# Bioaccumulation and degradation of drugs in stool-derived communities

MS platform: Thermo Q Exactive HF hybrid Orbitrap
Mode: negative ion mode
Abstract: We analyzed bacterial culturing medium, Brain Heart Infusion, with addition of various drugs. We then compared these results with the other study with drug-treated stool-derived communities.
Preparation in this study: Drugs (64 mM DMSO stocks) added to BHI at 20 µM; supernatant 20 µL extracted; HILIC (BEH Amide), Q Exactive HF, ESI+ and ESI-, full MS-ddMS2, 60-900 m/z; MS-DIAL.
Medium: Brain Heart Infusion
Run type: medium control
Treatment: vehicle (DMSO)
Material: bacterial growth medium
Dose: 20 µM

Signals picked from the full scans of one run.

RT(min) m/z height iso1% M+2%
0.34 115.920 1.5e6 - -
0.34 100.933 1.1e6 - -
0.34 173.926 9.0e5 - -
0.34 299.919 8.7e5 13 -
0.34 187.941 8.4e5 - -
0.34 144.923 8.0e5 - -
0.34 232.931 4.6e5 16 -
0.34 362.876 4.1e5 22 -
0.34 163.897 2.9e5 - -
0.34 218.929 2.8e5 - -
0.34 221.903 2.6e5 - -
0.34 117.928 2.5e5 - -
0.34 146.965 2.5e5 - -
0.34 150.941 2.5e5 - -
0.34 229.937 2.5e5 - -
0.34 117.074 2.1e5 - -
0.34 207.931 2.0e5 - -
0.34 116.920 1.8e5 - -
0.34 140.912 1.7e5 - -
0.34 233.930 1.3e5 - -
0.34 231.033 3.1e5 - -
0.34 282.959 2.9e5 - -
0.34 188.933 2.3e5 - -
0.34 129.936 2.3e5 - -
0.34 140.985 1.7e5 - -
0.34 215.033 1.6e5 - -
0.35 135.970 2.9e5 - -
0.35 240.911 2.5e5 - -
0.35 180.973 1.7e5 - -
0.36 587.383 6.1e5 32 -
0.36 203.002 5.3e5 - -
0.36 173.104 4.2e5 - -
0.36 258.916 3.6e5 - -
0.36 96.959 2.2e5 - -
0.37 180.899 2.4e5 - -
0.37 188.986 2.0e5 - -
0.37 326.904 1.3e5 - -
0.37 233.154 6.0e5 15 -
0.37 220.147 3.0e5 - -
0.37 250.145 2.1e5 - -
0.37 603.378 1.4e5 - -
0.38 180.030 4.1e5 - -
0.39 365.216 6.4e5 - -
0.39 239.129 5.8e5 - -
0.39 567.392 5.2e5 41 -
0.39 381.211 3.0e5 - -
0.39 223.134 1.5e5 - -
0.39 547.017 8.4e5 - -
0.39 545.019 4.5e5 - -
0.39 265.148 4.2e5 - -
0.39 549.015 4.1e5 - -
0.40 375.275 1.5e6 21 -
0.40 365.246 6.5e5 - -
0.40 104.034 4.8e5 - -
0.40 387.115 4.5e5 - -
0.40 179.056 3.6e5 - -
0.40 141.045 3.3e5 - -
0.40 695.566 2.6e5 - -
0.40 367.244 2.3e5 - -
0.40 470.198 1.9e5 - -
0.41 194.118 5.5e5 - -
0.41 309.171 4.4e5 - -
0.41 196.007 3.2e5 - -
0.41 186.056 3.0e5 - -
0.41 667.534 2.6e5 - -
0.41 337.030 1.9e5 - -
0.41 202.050 1.4e5 - -
0.42 293.176 1.3e6 20 -
0.42 141.001 1.3e6 - -
0.42 180.066 1.1e6 - -
0.42 214.087 8.7e5 - -
0.42 198.150 7.2e5 - -
0.42 367.231 6.5e5 - -
0.42 228.103 5.7e5 - -
0.42 135.044 5.7e5 - -
0.42 158.061 4.3e5 - -
0.42 238.108 2.6e5 - -
0.42 305.023 2.4e5 - -
0.42 206.082 2.4e5 - -
0.42 323.014 2.0e5 - -
0.42 287.032 2.0e5 - -
0.42 319.039 1.8e5 - -
0.42 211.134 1.4e5 - -
0.42 301.048 1.3e5 - -
0.42 150.055 1.5e6 9 -
0.42 204.066 1.4e6 - -
0.42 149.024 1.2e6 - -
0.42 172.040 1.2e6 - -
0.42 164.035 1.1e6 - -
0.42 123.008 1.0e6 - -
0.42 181.050 8.9e5 - -
0.42 459.280 8.0e5 23 -
0.42 209.004 7.0e5 - -
0.42 241.010 6.9e5 - -
0.42 223.020 6.9e5 - -
0.42 172.080 6.5e5 - -
0.42 291.200 6.0e5 - -
0.42 191.013 5.9e5 - -
0.42 313.177 5.7e5 - -
0.42 184.134 5.6e5 - -
